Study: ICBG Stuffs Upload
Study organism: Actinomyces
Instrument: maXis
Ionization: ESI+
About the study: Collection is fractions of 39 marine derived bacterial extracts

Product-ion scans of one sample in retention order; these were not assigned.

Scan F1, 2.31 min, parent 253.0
strong (>30%): 234.9 216.9 208.9 200.9 198.9
medium (5-30%): 236.9 231.0 217.9 217.2 213.9 212.9 199.0 198.6 194.9 190.9 180.9 164.0 150.9 141.4 117.5 69.8 63.3

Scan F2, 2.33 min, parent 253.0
strong (>30%): 253.0 237.0 236.0 234.9 217.9 216.9 208.9 198.9
medium (5-30%): 239.9 238.9 234.4 233.9 208.4 187.0 186.9 181.9 160.9 139.0 136.9 71.5 60.4 51.8

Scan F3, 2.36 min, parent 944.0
strong (>30%): 944.0 839.6
medium (5-30%): 944.1 929.6 772.5 674.7 657.9 652.7 441.8 147.0 66.7

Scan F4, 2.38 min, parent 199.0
strong (>30%): 175.0 159.0 157.0 141.0 139.0 134.9
medium (5-30%): 177.0 176.0 166.9 165.6 164.4 158.0 151.0 147.0 140.0 123.0 120.9 116.9 101.9 97.7 92.0 52.4

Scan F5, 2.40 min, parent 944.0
strong (>30%): 944.0 941.4 805.8 385.4
medium (5-30%): 944.1 936.9 926.9 923.3 921.6 903.0 878.1 770.6 719.8 576.4 498.5 467.3 454.0 391.9 362.9 284.2

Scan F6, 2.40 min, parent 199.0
strong (>30%): 175.0 157.0 151.0 139.0 57.5
medium (5-30%): 194.9 193.0 177.0 176.0 162.0 160.9 160.0 159.0 145.9 145.1 141.0 139.9 132.0 122.9 121.2 114.0 62.0

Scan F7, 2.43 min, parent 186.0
strong (>30%): 134.0 125.0
medium (5-30%): 175.0 164.0 157.0 153.0 144.0 143.5 143.0 139.0 135.0 130.1 122.9 116.9 116.0 115.9 108.5 99.0 98.5 98.0 98.0 89.0

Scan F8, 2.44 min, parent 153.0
strong (>30%): 152.9 136.9 134.9 128.9 116.9 60.8
medium (5-30%): 135.0

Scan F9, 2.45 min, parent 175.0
strong (>30%): 175.0 157.0 139.0 134.0 121.0
medium (5-30%): 173.0 172.1 153.0 149.9 140.0 136.1 135.0 134.5 127.9 122.9 116.9 107.0 98.0 98.0 77.9 50.1 45.5

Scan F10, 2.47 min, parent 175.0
strong (>30%): 175.0 157.0 139.0
medium (5-30%): 171.0 165.0 161.1 159.1 158.0 152.9 145.0 141.0 134.9 127.0 125.0 125.0 123.0 122.9 119.9 107.0 94.8 89.3 88.5

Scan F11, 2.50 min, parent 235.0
strong (>30%): 235.0 218.9 216.9 208.9 198.9 186.9 180.9 178.9 177.1 176.9 162.0 160.9 155.4 152.9 140.9 137.0 98.0 95.1 70.0 69.7
medium (5-30%): 173.0 64.4

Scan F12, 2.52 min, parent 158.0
strong (>30%): 154.5 153.0 144.0 143.0 136.0 134.0 129.3 127.0 125.0 117.0 107.5 98.0 98.0 89.0
medium (5-30%): 155.0 138.9 127.0 120.9 119.0 116.9 116.0 107.0

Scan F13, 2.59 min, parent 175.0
strong (>30%): 175.0 157.0 152.9 144.6 141.0 139.0 135.0 134.9 134.0 125.0 107.0 95.3 95.1 90.0 83.7 65.7 58.6 53.5
medium (5-30%): 125.5 86.9 60.1 55.8

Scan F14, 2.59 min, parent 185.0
strong (>30%): 157.0 135.0 134.9 134.0 116.0 107.0
medium (5-30%): 185.0 173.9 164.0 159.0 152.0 146.0 143.0 141.1 139.0 139.0 125.0 121.0 117.9 117.0 89.0 57.8

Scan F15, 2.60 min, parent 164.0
strong (>30%): 134.0 126.0 117.0 116.0 107.0 89.5 52.4
medium (5-30%): 157.0 153.0 138.1 134.9 133.9 129.5 125.5 125.0 125.0 121.0 116.9 113.0 109.6 98.0 89.5

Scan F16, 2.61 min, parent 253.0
strong (>30%): 234.9 216.9 198.9
medium (5-30%): 253.0 238.9 236.9 235.9 233.9 222.0 218.9 217.9 202.8 200.9 197.0 194.0 182.9 180.9 168.8 167.9 151.0 139.6 96.9

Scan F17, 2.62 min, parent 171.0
strong (>30%): 143.0 126.2 116.9 89.0
medium (5-30%): 171.0 154.0 153.0 143.9 140.4 137.6 135.9 135.3 134.9 134.0 132.9 126.0 125.0 118.5 118.3 108.1 107.0 79.4

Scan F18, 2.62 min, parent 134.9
strong (>30%): 134.9 125.5 125.0 116.0 107.0 98.0 88.9

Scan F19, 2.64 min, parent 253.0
strong (>30%): 234.9 216.9 200.9 198.9 183.9 180.9
medium (5-30%): 237.4 236.0 235.0 233.0 223.1 219.0 208.9 193.2 188.8 187.4 175.0 170.7 165.5 158.9 116.9 61.5

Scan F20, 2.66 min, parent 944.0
strong (>30%): 944.0
medium (5-30%): 944.1 922.0 858.0 693.5 658.0 655.2 567.0 481.0 341.9 188.8

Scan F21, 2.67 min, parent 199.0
strong (>30%): 194.9 175.0 159.0 157.0 130.0 116.0 74.4
medium (5-30%): 193.0 177.0 176.9 145.9 139.9 134.9 125.7 121.9 121.0 118.5 98.3 71.3 60.9 56.7 47.8

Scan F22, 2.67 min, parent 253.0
strong (>30%): 252.9 236.9 234.9 216.9 208.9 180.9
medium (5-30%): 236.0 229.9 215.4 205.4 198.9 197.4 185.9 180.9 168.9 159.7 158.9 148.1 119.2 111.9 93.1 83.7

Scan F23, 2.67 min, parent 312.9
strong (>30%): 296.7 294.9 288.9 284.4 276.9 260.9 258.9 258.7 240.9 202.5 185.9 164.9
medium (5-30%): 312.9 278.9 276.9 263.9 245.9 243.9 230.9 189.3 180.9 129.0

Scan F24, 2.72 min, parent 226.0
strong (>30%): 207.0 191.9 185.0 178.9 175.0 173.9 166.5 157.0 150.9 139.0 121.0 116.9 105.0 94.1 90.5
medium (5-30%): 172.0 167.0 159.0 106.1 104.2 100.9 57.6

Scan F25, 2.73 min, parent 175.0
strong (>30%): 175.0 157.0 139.0
medium (5-30%): 159.0 156.0 143.0 138.6 136.0 134.9 134.5 134.0 127.9 125.0 123.0 121.2 121.0 116.0 100.1 98.0 89.0 80.8 49.9

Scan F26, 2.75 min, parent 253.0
strong (>30%): 253.0 234.9 216.9 198.9 180.9
medium (5-30%): 235.9 233.7 224.9 213.4 210.4 206.9 200.9 199.9 196.9 194.9 183.9 182.2 168.9 160.5 157.0 155.0 111.2

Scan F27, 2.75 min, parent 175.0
strong (>30%): 175.0 159.0 139.0 123.0 116.9 116.0
medium (5-30%): 173.0 171.9 157.0 154.9 141.0 135.2 125.9 125.0 120.0 117.0 109.4 103.8 84.2 83.3 83.2 70.8

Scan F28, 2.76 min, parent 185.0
strong (>30%): 164.0 134.0 125.0 98.0
medium (5-30%): 185.0 164.5 158.6 157.0 146.9 146.0 144.0 143.5 143.0 136.0 134.9 125.5 116.5 116.0 107.0 89.0 81.2 65.3

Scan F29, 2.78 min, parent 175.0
strong (>30%): 175.0 164.0 157.0 141.0 139.0 125.0 122.9
medium (5-30%): 159.0 158.0 155.0 154.0 145.0 137.9 129.0 127.9 120.9 114.0 112.5 98.0 64.1 63.5 51.2

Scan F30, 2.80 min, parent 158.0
strong (>30%): 158.0 143.5 143.0 139.0 134.9 134.5 134.0 133.9 125.0 120.9 117.0 116.9 116.0 114.0 107.5 107.0 107.0 98.0 97.0 90.9 89.0
medium (5-30%): 106.9

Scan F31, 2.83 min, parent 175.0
strong (>30%): 175.0 157.0 138.9 120.9 98.0
medium (5-30%): 173.5 173.0 156.0 152.9 149.9 149.0 140.9 139.9 134.0 125.0 122.9 116.9 116.0 98.0 89.0 82.4 60.3

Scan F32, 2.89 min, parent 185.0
strong (>30%): 175.0 175.0 168.0 157.0 156.0 155.0 143.0 135.0 134.5 134.0 128.0 123.0 118.9 116.5 116.0 107.0 104.9 98.0 98.0 92.7 79.1 55.1

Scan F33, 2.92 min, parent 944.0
strong (>30%): 944.0
medium (5-30%): 944.1 932.5 927.0 903.1 903.0 795.7 743.7 709.7 685.7 678.0 647.7 543.1 508.2 498.5 480.9 480.4 443.0 433.9 319.6
weak (<5%): 304.6

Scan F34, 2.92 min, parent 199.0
strong (>30%): 175.0 157.0 141.0 139.0
medium (5-30%): 194.9 193.0 177.0 177.0 173.5 171.0 169.0 159.0 158.9 154.7 151.0 132.0 125.2 122.9 121.0 106.0 51.2 46.7

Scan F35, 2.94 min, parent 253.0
strong (>30%): 252.9 234.9 216.9 198.9
medium (5-30%): 238.9 235.0 208.9 203.9 202.8 199.9 180.9 174.9 170.9 168.9 167.0 165.9 140.6 117.0 115.8 114.9 80.3 59.5

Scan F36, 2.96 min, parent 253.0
strong (>30%): 236.9 234.9 216.9
medium (5-30%): 253.0 233.0 216.9 214.5 200.9 198.9 183.9 182.2 180.9 177.4 172.4 167.9 162.9 157.0 120.9 94.4 85.8 54.0 51.1

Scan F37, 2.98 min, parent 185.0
strong (>30%): 144.0 143.0 135.0 134.0 125.0 118.9 116.5 116.0 112.5 107.0 98.5 98.0 89.0
medium (5-30%): 175.0 164.0 145.9 122.9 116.9 107.5 99.0 98.0 79.3

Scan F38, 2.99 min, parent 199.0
strong (>30%): 177.0 175.0 169.1 165.5 159.0 158.0 157.0 141.0 139.0 139.0 136.9 123.0 121.0 115.9
medium (5-30%): 197.1 165.0 161.0 140.0 139.0 121.8 74.7 50.5

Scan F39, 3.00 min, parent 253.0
strong (>30%): 234.9 216.9 208.9 198.9 186.9
medium (5-30%): 253.0 235.9 234.9 229.9 225.4 217.9 201.0 200.9 195.0 191.9 182.9 182.9 180.9 155.9 149.9 121.0 116.9

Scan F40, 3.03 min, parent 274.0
strong (>30%): 253.0 244.9 243.4 234.9 232.4 231.5 212.9 208.9 208.0 207.9 198.9 194.9 183.0 174.9 164.9 150.9 146.8 134.9 133.9 93.0 90.9 64.8

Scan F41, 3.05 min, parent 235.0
strong (>30%): 235.0 216.9 199.9 198.9 191.9 182.9
medium (5-30%): 218.9 217.9 208.9 207.0 204.9 199.9 196.9 169.0 168.9 167.9 155.0 154.4 150.9 116.0 75.2 60.2

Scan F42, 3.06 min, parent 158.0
strong (>30%): 153.0 143.5 143.0 134.0 125.0 116.0 107.0
medium (5-30%): 139.0 138.9 135.9 134.9 134.5 117.9 112.0 107.5 104.5 98.5 93.2 89.9 89.0 72.1 63.9

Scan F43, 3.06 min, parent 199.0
strong (>30%): 175.0 159.0 158.0 157.0 141.0 139.0 121.0
medium (5-30%): 199.0 191.1 177.0 177.0 176.0 175.0 155.5 141.0 139.9 136.1 134.9 122.9 116.9 85.0 81.1

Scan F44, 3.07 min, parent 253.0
strong (>30%): 236.9 235.0 216.9 198.9 181.9
medium (5-30%): 253.0 239.9 219.0 218.9 208.9 200.0 199.9 191.9 185.9 180.9 175.7 141.0 134.9 128.8 104.2 101.1 85.7

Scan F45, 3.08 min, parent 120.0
strong (>30%): 116.9 98.0

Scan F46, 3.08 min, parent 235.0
strong (>30%): 235.0 217.0 216.9 208.9 201.9 200.9 200.4 198.9 191.9 169.9 154.9 151.0 148.9 136.9 135.1 135.0 132.9 122.1 120.3 103.4 103.2 74.8

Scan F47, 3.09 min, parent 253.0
strong (>30%): 253.0 236.9 234.9 216.9 208.9 200.9 198.9
medium (5-30%): 236.0 229.9 207.9 203.9 199.0 188.8 185.9 175.0 157.0 155.0 152.6 150.9 146.0 139.0 112.0

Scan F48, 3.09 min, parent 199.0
strong (>30%): 177.0 175.0 159.0 157.0 139.0 121.0 104.3 73.0
medium (5-30%): 176.0 158.0 148.9 146.9 142.0 141.3 141.0 140.0 123.0 121.9 117.0 104.9 101.6 73.0

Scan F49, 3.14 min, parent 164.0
strong (>30%): 155.0 125.0 98.0
medium (5-30%): 164.0 157.0 152.9 152.0 144.0 143.0 134.9 134.0 127.9 120.9 120.0 116.0 89.0 78.0 59.0 51.0

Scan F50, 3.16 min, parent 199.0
strong (>30%): 176.0 175.0 169.1 161.0 157.0 141.0 140.9 139.0 121.0 116.0 61.9
medium (5-30%): 187.3 168.9 158.6 158.0 155.0 154.9 117.0 116.9 103.5 77.9 59.2

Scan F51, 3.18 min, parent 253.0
strong (>30%): 236.9 236.0 234.9 231.0 230.9 221.9 216.9 204.9 201.9 198.9 193.0 180.9 166.9 160.6 139.0 77.4
medium (5-30%): 253.0 211.1 182.9 180.9 175.5 91.7

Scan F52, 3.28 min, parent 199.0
strong (>30%): 160.0 158.0 157.0 139.0
medium (5-30%): 177.0 175.0 159.0 150.9 141.0 140.0 139.8 134.9 122.9 121.0 116.9 111.9 107.7 105.9 104.6 90.5 82.6 47.1

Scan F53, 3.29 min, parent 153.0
strong (>30%): 134.9 116.9 108.0
medium (5-30%): 151.0

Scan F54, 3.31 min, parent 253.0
strong (>30%): 235.9 234.9 216.9
medium (5-30%): 253.0 248.9 240.9 236.9 235.8 219.9 217.9 202.9 200.9 199.9 198.9 183.9 180.9 178.8 167.0 148.0 139.0 133.5 121.0

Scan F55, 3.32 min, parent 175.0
strong (>30%): 175.0 157.0 139.0
medium (5-30%): 173.0 165.2 159.0 158.0 155.0 136.9 136.1 134.0 122.9 121.0 118.9 116.9 115.1 113.5 99.3 89.0 68.0 65.4 47.2

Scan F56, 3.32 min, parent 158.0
strong (>30%): 143.0 134.0 116.5 107.0
medium (5-30%): 139.0 135.0 134.9 134.5 133.5 126.0 125.0 117.9 116.0 112.0 109.0 103.8 101.9 89.0 81.5 72.4 59.8 52.6

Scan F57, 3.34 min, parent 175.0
strong (>30%): 175.0 157.0 139.0
medium (5-30%): 164.0 159.0 155.0 138.0 134.9 132.9 127.9 127.0 125.5 123.9 121.8 111.9 110.0 107.0 89.0 76.7 70.9 62.9 56.1

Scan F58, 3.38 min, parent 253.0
strong (>30%): 234.9 222.7 216.9 203.9 203.9 201.9 199.0 198.9 181.0 180.9 164.9 156.9 147.7 140.2 139.0 130.1 73.2
medium (5-30%): 208.9 174.0 158.9 111.7 49.1

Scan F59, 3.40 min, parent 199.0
strong (>30%): 177.0 175.0 175.0 159.0 158.0 157.0 141.0 139.0 123.0 121.0 66.7
medium (5-30%): 194.9 176.9 170.0 139.9 132.0 128.1 122.9 108.1 96.6 74.4 70.3

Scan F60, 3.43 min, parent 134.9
strong (>30%): 135.0 134.9 125.0 121.1 116.0 70.8
